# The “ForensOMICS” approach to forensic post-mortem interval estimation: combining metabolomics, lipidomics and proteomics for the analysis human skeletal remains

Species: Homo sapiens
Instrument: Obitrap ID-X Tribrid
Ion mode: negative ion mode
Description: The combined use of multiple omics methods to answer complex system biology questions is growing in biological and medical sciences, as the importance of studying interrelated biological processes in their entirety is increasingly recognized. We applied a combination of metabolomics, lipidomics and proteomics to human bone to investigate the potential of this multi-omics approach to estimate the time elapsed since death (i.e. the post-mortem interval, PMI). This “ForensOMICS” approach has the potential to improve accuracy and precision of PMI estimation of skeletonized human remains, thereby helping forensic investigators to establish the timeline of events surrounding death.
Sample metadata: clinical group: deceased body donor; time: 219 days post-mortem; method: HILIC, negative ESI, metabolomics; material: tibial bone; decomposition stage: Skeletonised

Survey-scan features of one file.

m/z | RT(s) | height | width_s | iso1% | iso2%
1096.760 | 318 | 6.4e4 | 7 | 60 | -
1159.755 | 318 | 6.3e4 | 8 | - | -
809.514 | 318 | 5.6e4 | 10 | 46 | -
1158.752 | 318 | 4.6e4 | 6 | - | -
676.495 | 318 | 3.6e4 | 6 | 46 | -
824.722 | 318 | 3.4e4 | 7 | - | -
1045.692 | 318 | 3.3e4 | 8 | 67 | -
673.525 | 318 | 3.1e4 | 7 | - | -
821.515 | 318 | 3.1e4 | 5 | - | -
596.379 | 318 | 2.9e4 | 4 | - | -
1137.680 | 318 | 2.8e4 | 7 | - | -
793.558 | 318 | 1.6e5 | 8 | - | -
459.325 | 318 | 1.3e5 | 7 | 43 | -
1132.736 | 318 | 1.2e5 | 8 | 84 | 52
1108.686 | 318 | 1.2e5 | 8 | 73 | 43
1089.661 | 318 | 1.0e5 | 6 | 69 | -
1063.645 | 318 | 9.5e4 | 5 | 56 | 20
1107.682 | 318 | 8.6e4 | 6 | - | -
917.564 | 318 | 7.7e4 | 7 | 62 | 27
871.576 | 318 | 7.3e4 | 8 | 68 | -
1025.708 | 318 | 6.7e4 | 6 | - | -
1117.710 | 318 | 5.8e4 | 7 | - | -
1142.764 | 318 | 5.0e4 | 7 | 93 | 43
787.519 | 318 | 4.8e4 | 5 | - | -
595.377 | 318 | 3.7e4 | 6 | - | -
790.580 | 318 | 3.6e4 | 7 | - | -
1159.681 | 318 | 3.1e4 | 7 | 60 | -
683.501 | 318 | 2.9e4 | 7 | - | -
977.695 | 318 | 2.8e4 | 8 | - | -
618.350 | 318 | 2.7e4 | 10 | - | -
505.330 | 318 | 9.2e4 | 6 | - | -
589.448 | 318 | 6.7e4 | 6 | 52 | -
820.578 | 318 | 5.5e4 | 9 | - | -
743.616 | 318 | 3.0e4 | 10 | - | -
658.506 | 318 | 3.0e4 | 8 | - | -
532.377 | 318 | 2.8e4 | 7 | - | -
546.487 | 319 | 1.1e5 | 8 | 40 | -
466.966 | 319 | 5.7e4 | 5 | 19 | -
453.429 | 319 | 3.3e4 | 8 | - | -
777.634 | 320 | 9.3e4 | 5 | 40 | 14
1141.668 | 320 | 6.9e4 | 7 | - | -
561.453 | 320 | 4.4e4 | 5 | 54 | -
721.538 | 320 | 3.2e4 | 8 | - | -
578.477 | 320 | 2.7e4 | 4 | - | -
633.435 | 321 | 3.9e4 | 5 | 46 | -
842.597 | 321 | 3.0e4 | 8 | - | -
732.524 | 321 | 2.9e4 | 11 | - | -
1160.755 | 321 | 2.9e4 | 12 | - | -
623.449 | 322 | 1.2e5 | 7 | 36 | -
640.440 | 322 | 2.8e4 | 4 | - | -
733.500 | 323 | 1.1e5 | 8 | 41 | -
881.553 | 323 | 1.0e5 | 7 | 28 | 22
793.511 | 323 | 4.3e4 | 5 | - | -
801.489 | 323 | 3.6e4 | 6 | - | -
877.553 | 323 | 3.6e4 | 8 | 60 | -
1059.898 | 323 | 2.7e4 | 4 | 99 | -
1085.914 | 324 | 9.2e4 | 5 | 61 | 31
805.586 | 324 | 8.5e4 | 7 | - | -
903.569 | 324 | 6.3e4 | 8 | - | -
672.458 | 324 | 4.8e4 | 7 | 52 | -
810.584 | 324 | 1.4e5 | 8 | 21 | -
785.563 | 324 | 1.3e5 | 8 | 17 | -
835.613 | 324 | 1.2e5 | 9 | - | -
1189.751 | 324 | 8.9e4 | 7 | 70 | -
719.565 | 324 | 7.2e4 | 7 | 44 | -
891.510 | 324 | 3.7e4 | 7 | - | -
448.848 | 324 | 3.6e4 | 7 | - | -
825.508 | 325 | 4.3e4 | 8 | 62 | -
904.573 | 325 | 3.6e4 | 8 | - | -
857.564 | 325 | 3.6e4 | 8 | 57 | -
824.563 | 325 | 2.9e4 | 7 | - | -
1063.732 | 325 | 2.7e4 | 5 | - | -
957.652 | 326 | 2.9e4 | 11 | - | -
909.572 | 326 | 8.0e4 | 9 | - | -
1039.763 | 326 | 3.6e4 | 9 | 67 | -
747.587 | 326 | 2.7e4 | 12 | - | -
469.911 | 327 | 3.0e4 | 37 | - | -
474.357 | 327 | 3.0e4 | 6 | - | -
516.836 | 327 | 3.0e4 | 24 | - | -
1141.671 | 327 | 2.9e4 | 6 | - | -
1093.679 | 327 | 2.8e4 | 4 | - | -
696.550 | 327 | 1.3e5 | 7 | - | -
1191.764 | 327 | 8.5e4 | 7 | 74 | 41
845.543 | 327 | 7.3e4 | 6 | 57 | -
836.616 | 327 | 5.7e4 | 9 | - | -
827.507 | 327 | 4.3e4 | 9 | - | -
1129.667 | 328 | 1.5e5 | 6 | 66 | 50
1139.696 | 328 | 9.9e4 | 6 | 69 | 22
472.377 | 328 | 7.3e4 | 6 | - | -
616.495 | 328 | 5.4e4 | 7 | 64 | -
517.460 | 328 | 4.1e4 | 23 | - | -
535.374 | 329 | 7.4e4 | 6 | - | -
697.554 | 329 | 6.3e4 | 7 | - | -
915.595 | 329 | 3.7e4 | 5 | 59 | -
633.496 | 329 | 3.6e4 | 8 | - | -
774.527 | 329 | 2.9e4 | 5 | - | -
795.597 | 329 | 2.8e4 | 14 | - | -
518.383 | 330 | 1.3e5 | 6 | 42 | -
679.524 | 330 | 3.8e4 | 6 | - | -
510.349 | 330 | 3.7e4 | 6 | - | -
1103.226 | 330 | 3.3e4 | 5 | 61 | 72
632.359 | 330 | 3.2e4 | 6 | - | -
629.441 | 330 | 2.7e4 | 6 | - | -
584.487 | 330 | 3.4e4 | 6 | 49 | -
910.575 | 330 | 3.1e4 | 12 | - | -
497.261 | 331 | 3.4e4 | 5 | - | -
453.429 | 331 | 5.9e4 | 6 | - | -
614.498 | 332 | 2.8e4 | 8 | - | -
467.445 | 333 | 1.3e5 | 8 | 38 | -
1081.665 | 333 | 4.8e4 | 10 | 59 | -
1053.636 | 333 | 3.3e4 | 7 | 70 | -
673.490 | 333 | 3.0e4 | 5 | 50 | -
886.594 | 333 | 5.1e4 | 7 | - | -
1117.712 | 333 | 4.4e4 | 11 | - | -
582.399 | 333 | 3.4e4 | 7 | - | -
642.511 | 333 | 3.3e4 | 5 | - | -
679.386 | 333 | 2.9e4 | 6 | - | -
856.613 | 334 | 3.8e4 | 6 | 62 | -
707.516 | 334 | 3.7e4 | 7 | - | -
555.380 | 334 | 3.3e4 | 6 | 39 | -
588.835 | 334 | 4.0e4 | 42 | - | -
931.579 | 335 | 1.3e5 | 7 | 63 | 26
885.590 | 335 | 1.1e5 | 6 | - | -
834.593 | 335 | 7.8e4 | 6 | - | -
1107.683 | 335 | 6.5e4 | 9 | - | -
677.521 | 335 | 5.2e4 | 5 | 48 | -
532.399 | 335 | 5.0e4 | 6 | 42 | -
708.522 | 335 | 3.0e4 | 13 | - | -
532.376 | 337 | 3.1e4 | 7 | - | -
1095.681 | 337 | 1.1e5 | 7 | 58 | 47
1105.711 | 337 | 5.4e4 | 6 | 61 | -
467.303 | 337 | 2.9e4 | 56 | - | -
789.484 | 338 | 3.2e4 | 6 | - | -
1091.685 | 338 | 3.0e4 | 7 | 49 | -
493.460 | 338 | 3.7e4 | 7 | 50 | -
1093.668 | 338 | 3.6e4 | 7 | - | -
477.357 | 338 | 3.1e4 | 7 | 39 | -
605.440 | 338 | 3.0e4 | 7 | - | -
691.491 | 338 | 2.7e4 | 7 | - | -
1077.660 | 339 | 1.0e5 | 6 | 63 | -
607.419 | 339 | 8.3e4 | 5 | 34 | -
526.446 | 339 | 5.6e4 | 6 | 45 | -
431.351 | 339 | 5.0e4 | 6 | 36 | -
607.466 | 339 | 3.3e4 | 5 | 52 | -
682.433 | 339 | 1.1e5 | 5 | 42 | -
636.443 | 339 | 7.2e4 | 6 | 34 | -
543.436 | 339 | 3.4e4 | 6 | - | -
728.446 | 340 | 5.5e4 | 7 | 44 | -
821.513 | 340 | 3.0e4 | 6 | - | -
522.451 | 341 | 5.9e4 | 6 | 35 | -
603.464 | 341 | 3.0e4 | 7 | 55 | -
846.682 | 341 | 6.6e4 | 7 | 50 | -
556.456 | 341 | 4.2e4 | 6 | 46 | -
796.433 | 341 | 3.1e4 | 5 | - | -
755.463 | 341 | 2.9e4 | 7 | - | -
589.485 | 342 | 1.4e5 | 7 | 24 | -
702.459 | 342 | 7.7e4 | 6 | 49 | -
581.454 | 342 | 3.2e4 | 6 | - | -
605.472 | 342 | 1.2e5 | 7 | 48 | -
627.493 | 343 | 2.7e4 | 6 | - | -
580.451 | 343 | 8.7e4 | 6 | - | -
542.476 | 343 | 5.4e4 | 7 | 45 | -
656.469 | 343 | 5.1e4 | 6 | 48 | -
700.489 | 343 | 4.6e4 | 7 | - | -
564.533 | 343 | 4.0e4 | 7 | 30 | -
721.547 | 343 | 3.1e4 | 6 | - | -
1155.680 | 343 | 2.9e4 | 5 | 81 | -
1166.716 | 343 | 2.9e4 | 9 | - | -
592.492 | 343 | 2.8e4 | 9 | - | -
766.575 | 343 | 2.8e4 | 15 | - | -
1169.783 | 343 | 2.7e4 | 6 | - | -
1096.758 | 343 | 2.7e4 | 6 | - | -
754.461 | 344 | 4.5e4 | 6 | - | -
1133.739 | 344 | 3.0e4 | 5 | - | -
1094.670 | 344 | 2.9e4 | 16 | - | -
733.500 | 345 | 7.5e4 | 6 | 46 | -
1122.775 | 345 | 4.1e4 | 5 | 62 | -
409.309 | 345 | 1.2e5 | 5 | - | -
1158.752 | 345 | 5.1e4 | 7 | 104 | 85
758.541 | 345 | 3.1e4 | 7 | - | -
692.485 | 346 | 4.0e4 | 7 | 57 | -
922.580 | 347 | 3.1e4 | 16 | - | -
410.313 | 347 | 3.0e4 | 5 | - | -
595.503 | 347 | 6.7e4 | 6 | 47 | -
1067.652 | 348 | 5.6e4 | 9 | 87 | 48
552.461 | 348 | 3.4e4 | 11 | - | -
899.547 | 348 | 3.0e4 | 7 | - | -
597.392 | 348 | 2.9e4 | 8 | - | -
641.512 | 349 | 7.2e4 | 7 | 60 | -
977.562 | 349 | 5.8e4 | 9 | - | -
764.575 | 349 | 4.9e4 | 18 | - | -
1063.734 | 349 | 2.9e4 | 6 | 70 | -
921.576 | 349 | 5.9e4 | 8 | - | -
934.662 | 349 | 3.9e4 | 5 | - | -
579.508 | 349 | 2.8e4 | 7 | - | -
978.566 | 350 | 3.6e4 | 6 | - | -
903.518 | 350 | 3.2e4 | 7 | - | -
479.445 | 351 | 6.7e4 | 8 | 34 | -
694.490 | 351 | 4.9e4 | 7 | 41 | -
572.485 | 351 | 3.6e4 | 7 | - | -
630.511 | 352 | 7.0e4 | 5 | 41 | -
759.517 | 352 | 4.6e4 | 7 | 52 | -
763.573 | 352 | 7.6e4 | 18 | - | -
1117.711 | 352 | 6.0e4 | 7 | 77 | -
869.521 | 352 | 3.6e4 | 7 | - | -
1107.683 | 353 | 1.6e5 | 6 | 91 | 68
805.619 | 353 | 6.5e4 | 27 | - | -
801.535 | 353 | 6.1e4 | 6 | 44 | -
658.514 | 353 | 4.3e4 | 7 | 50 | -
1037.719 | 353 | 4.0e4 | 5 | - | -
645.447 | 353 | 3.2e4 | 6 | - | -
798.424 | 353 | 3.0e4 | 29 | 59 | -
560.502 | 353 | 5.8e4 | 23 | 31 | -
648.458 | 353 | 3.3e4 | 7 | 54 | -
872.698 | 354 | 5.2e4 | 7 | 63 | -
534.487 | 355 | 9.1e4 | 7 | 33 | -
587.462 | 355 | 6.0e4 | 6 | - | -
712.490 | 355 | 4.2e4 | 5 | 47 | -
757.417 | 355 | 4.1e4 | 6 | - | -
633.411 | 355 | 2.9e4 | 5 | - | -
570.472 | 355 | 1.3e5 | 6 | 41 | -
1091.696 | 355 | 1.1e5 | 7 | 62 | 31
560.443 | 355 | 9.3e4 | 5 | 43 | 32
578.866 | 355 | 5.3e4 | 119 | - | -
660.430 | 355 | 5.1e4 | 5 | - | -
470.316 | 355 | 3.1e4 | 6 | - | -
671.463 | 356 | 5.3e4 | 17 | 40 | -
639.529 | 356 | 3.9e4 | 6 | - | -
826.557 | 356 | 3.2e4 | 7 | - | -
632.508 | 356 | 2.8e4 | 10 | - | -
677.521 | 357 | 2.8e4 | 8 | - | -
798.576 | 357 | 4.2e4 | 6 | - | -
861.547 | 357 | 3.6e4 | 7 | 52 | -
769.547 | 359 | 9.3e4 | 6 | 48 | 25
873.591 | 359 | 7.5e4 | 6 | 43 | -
623.305 | 359 | 4.1e4 | 7 | 63 | -
837.535 | 359 | 4.1e4 | 6 | 82 | 43
894.566 | 359 | 3.1e4 | 8 | 63 | -
844.614 | 359 | 2.8e4 | 6 | 56 | -
919.581 | 359 | 9.4e4 | 6 | 58 | -
779.587 | 359 | 7.4e4 | 5 | 46 | -
1136.791 | 359 | 7.1e4 | 6 | 68 | -
758.539 | 359 | 4.7e4 | 7 | 33 | -
580.492 | 359 | 3.4e4 | 6 | - | -
377.299 | 359 | 2.7e4 | 35 | - | -
1172.767 | 360 | 1.2e5 | 6 | 112 | 84
665.545 | 360 | 7.4e4 | 7 | 42 | -
1182.796 | 360 | 6.6e4 | 5 | 65 | -
822.595 | 360 | 4.9e4 | 8 | 67 | -
574.440 | 360 | 4.1e4 | 5 | - | -
810.449 | 360 | 2.8e4 | 2 | - | -
491.249 | 360 | 2.8e4 | 6 | - | -
1146.752 | 360 | 1.3e5 | 6 | 59 | 40
1110.775 | 360 | 6.6e4 | 5 | 63 | 38
847.567 | 360 | 5.3e4 | 6 | 52 | -
1156.781 | 360 | 4.7e4 | 6 | 83 | -
742.462 | 360 | 3.5e4 | 7 | - | -
650.459 | 360 | 3.2e4 | 5 | - | -
934.662 | 361 | 7.9e4 | 6 | 49 | 18
599.462 | 361 | 7.8e4 | 7 | 34 | -
721.500 | 361 | 7.4e4 | 6 | 43 | -
646.514 | 361 | 6.8e4 | 6 | 48 | -
1155.683 | 361 | 6.3e4 | 7 | - | -
682.490 | 361 | 5.8e4 | 7 | 48 | 43
583.434 | 361 | 4.9e4 | 6 | 50 | -
746.540 | 361 | 3.1e4 | 6 | - | -
572.443 | 362 | 1.2e5 | 7 | 46 | -
730.545 | 362 | 3.5e4 | 10 | - | -
696.448 | 362 | 2.7e4 | 6 | - | -
823.531 | 362 | 1.4e5 | 7 | 52 | 14
714.841 | 362 | 2.7e4 | 13 | - | -
923.592 | 363 | 8.0e4 | 7 | 53 | -
1156.686 | 363 | 5.4e4 | 7 | 93 | -
615.518 | 363 | 3.5e4 | 5 | 55 | -
808.577 | 364 | 1.3e5 | 8 | 44 | -
605.524 | 364 | 3.4e4 | 10 | 36 | -
1165.712 | 364 | 3.2e4 | 7 | - | -
561.345 | 364 | 3.0e4 | 16 | - | -
831.547 | 364 | 7.6e4 | 7 | 57 | -
830.598 | 364 | 5.4e4 | 7 | - | -
859.574 | 365 | 1.2e5 | 8 | 62 | 12
1129.667 | 365 | 1.2e5 | 5 | 73 | 52
1139.695 | 365 | 8.1e4 | 5 | 56 | 19
899.532 | 365 | 3.3e4 | 5 | - | -
456.250 | 365 | 3.1e4 | 47 | - | -
598.503 | 366 | 1.1e5 | 7 | 54 | -
700.489 | 366 | 8.0e4 | 6 | - | -
730.327 | 366 | 6.7e4 | 21 | 56 | -
1131.728 | 366 | 6.6e4 | 7 | 72 | 40
841.518 | 366 | 5.3e4 | 6 | 47 | -
833.556 | 366 | 4.5e4 | 4 | 34 | -
615.493 | 366 | 4.0e4 | 6 | 47 | -
879.549 | 366 | 3.7e4 | 8 | 64 | -
745.580 | 366 | 3.4e4 | 7 | - | -
683.311 | 366 | 2.8e4 | 23 | - | -
697.480 | 366 | 2.8e4 | 7 | - | -
755.542 | 366 | 1.1e5 | 5 | 44 | -
815.503 | 366 | 6.9e4 | 6 | 53 | 21
588.474 | 366 | 6.6e4 | 6 | - | -
652.495 | 366 | 5.3e4 | 6 | - | -
601.386 | 366 | 5.0e4 | 6 | 52 | -
592.469 | 366 | 4.6e4 | 5 | - | -
922.606 | 366 | 3.9e4 | 6 | - | -
774.375 | 366 | 3.0e4 | 27 | - | -
713.481 | 366 | 2.8e4 | 4 | - | -
872.759 | 366 | 2.7e4 | 5 | - | -
665.510 | 367 | 7.7e4 | 6 | 46 | -
589.477 | 367 | 6.7e4 | 9 | 41 | -
602.498 | 367 | 6.2e4 | 5 | - | -
745.482 | 367 | 3.4e4 | 8 | 60 | -
562.458 | 367 | 7.3e4 | 11 | 35 | -
686.468 | 367 | 4.2e4 | 7 | 48 | -
883.489 | 367 | 3.0e4 | 6 | - | -
909.506 | 367 | 2.8e4 | 7 | - | -
572.487 | 368 | 1.3e5 | 10 | 40 | -
799.718 | 368 | 9.6e4 | 6 | 63 | -
913.804 | 368 | 7.0e4 | 7 | 63 | 35
671.407 | 368 | 3.9e4 | 6 | 55 | -
653.498 | 368 | 3.3e4 | 4 | - | -
871.757 | 368 | 3.3e4 | 8 | - | -
535.432 | 369 | 1.4e5 | 7 | 37 | -
1105.712 | 369 | 1.2e5 | 8 | 80 | 32
1066.208 | 369 | 1.1e5 | 5 | 72 | 47
1065.207 | 369 | 9.3e4 | 6 | - | -
657.495 | 369 | 7.4e4 | 7 | 35 | -
603.419 | 369 | 6.1e4 | 6 | 40 | -
831.617 | 369 | 4.7e4 | 5 | - | -
503.422 | 369 | 3.5e4 | 6 | - | -
991.241 | 369 | 3.1e4 | 5 | 81 | -
563.502 | 369 | 3.1e4 | 11 | - | -
990.241 | 369 | 3.0e4 | 5 | - | -
508.874 | 369 | 2.9e4 | 6 | - | -
1019.216 | 369 | 7.5e4 | 6 | 74 | 65
481.461 | 369 | 3.1e4 | 6 | - | -
439.414 | 370 | 4.1e4 | 8 | - | -
634.466 | 370 | 3.5e4 | 4 | 57 | -
609.518 | 371 | 1.4e5 | 6 | 50 | -
703.537 | 371 | 7.2e4 | 6 | 42 | -
1099.687 | 371 | 3.2e4 | 8 | - | -
648.530 | 371 | 4.2e4 | 5 | 32 | -
530.433 | 372 | 1.0e5 | 6 | 36 | 28
557.451 | 372 | 1.0e5 | 5 | 25 | -
631.539 | 372 | 6.2e4 | 6 | 56 | -
654.438 | 372 | 4.6e4 | 5 | 51 | -
575.429 | 372 | 3.6e4 | 11 | - | -
817.602 | 372 | 3.6e4 | 4 | - | -
745.517 | 372 | 3.5e4 | 5 | - | -
755.351 | 372 | 3.0e4 | 10 | - | -
831.561 | 372 | 2.9e4 | 17 | - | -
746.519 | 372 | 2.9e4 | 3 | - | -
641.512 | 373 | 4.8e4 | 6 | - | -
621.511 | 373 | 3.9e4 | 5 | - | -
582.471 | 373 | 3.9e4 | 6 | - | -
603.494 | 374 | 5.3e4 | 7 | - | -
675.508 | 374 | 2.9e4 | 10 | - | -
767.542 | 374 | 6.3e4 | 6 | 56 | -
1171.700 | 375 | 4.1e4 | 8 | - | -
762.570 | 375 | 4.0e4 | 6 | - | -
638.459 | 375 | 3.5e4 | 9 | - | -
867.555 | 375 | 3.0e4 | 5 | - | -
761.600 | 375 | 2.8e4 | 7 | - | -
512.876 | 375 | 2.7e4 | 54 | - | -
576.474 | 375 | 6.4e4 | 6 | 51 | -
759.595 | 376 | 1.5e5 | 7 | - | -
560.443 | 376 | 1.5e5 | 6 | - | -
586.503 | 376 | 1.3e5 | 6 | 38 | -
587.462 | 376 | 8.9e4 | 6 | - | -
849.628 | 376 | 7.8e4 | 7 | 44 | -
1053.655 | 376 | 5.2e4 | 5 | 66 | -
1169.698 | 376 | 4.8e4 | 7 | - | -
602.497 | 376 | 4.4e4 | 4 | - | -
917.585 | 376 | 4.4e4 | 7 | 55 | -
562.440 | 376 | 4.1e4 | 5 | 51 | -
684.450 | 376 | 3.9e4 | 3 | 47 | -
905.531 | 376 | 3.9e4 | 10 | - | -
971.668 | 376 | 3.3e4 | 7 | 89 | -
900.614 | 376 | 3.3e4 | 7 | - | -
1160.767 | 377 | 7.6e4 | 6 | - | -
1170.702 | 377 | 6.1e4 | 6 | - | -
1124.790 | 377 | 4.6e4 | 6 | 70 | -
1179.727 | 377 | 4.1e4 | 6 | 91 | -
421.278 | 377 | 3.6e4 | 26 | - | -
1053.781 | 377 | 3.6e4 | 7 | 66 | -
696.550 | 377 | 3.2e4 | 8 | - | -
839.521 | 377 | 3.1e4 | 8 | - | -
871.580 | 377 | 3.1e4 | 7 | - | -
472.399 | 377 | 8.1e4 | 7 | 35 | -
848.576 | 378 | 3.9e4 | 8 | - | -
588.470 | 378 | 3.7e4 | 8 | - | -
674.510 | 378 | 3.6e4 | 6 | - | -
775.567 | 378 | 3.3e4 | 5 | - | -
462.370 | 378 | 3.1e4 | 6 | - | -
899.610 | 378 | 5.6e4 | 11 | - | -
706.500 | 378 | 4.3e4 | 5 | 37 | 50
908.529 | 379 | 7.1e4 | 5 | 50 | -
818.588 | 379 | 4.2e4 | 9 | - | -
893.564 | 379 | 1.2e5 | 7 | 65 | 20
808.612 | 379 | 1.2e5 | 7 | - | -
1153.712 | 379 | 8.5e4 | 6 | 68 | 40
847.573 | 379 | 8.3e4 | 7 | - | -
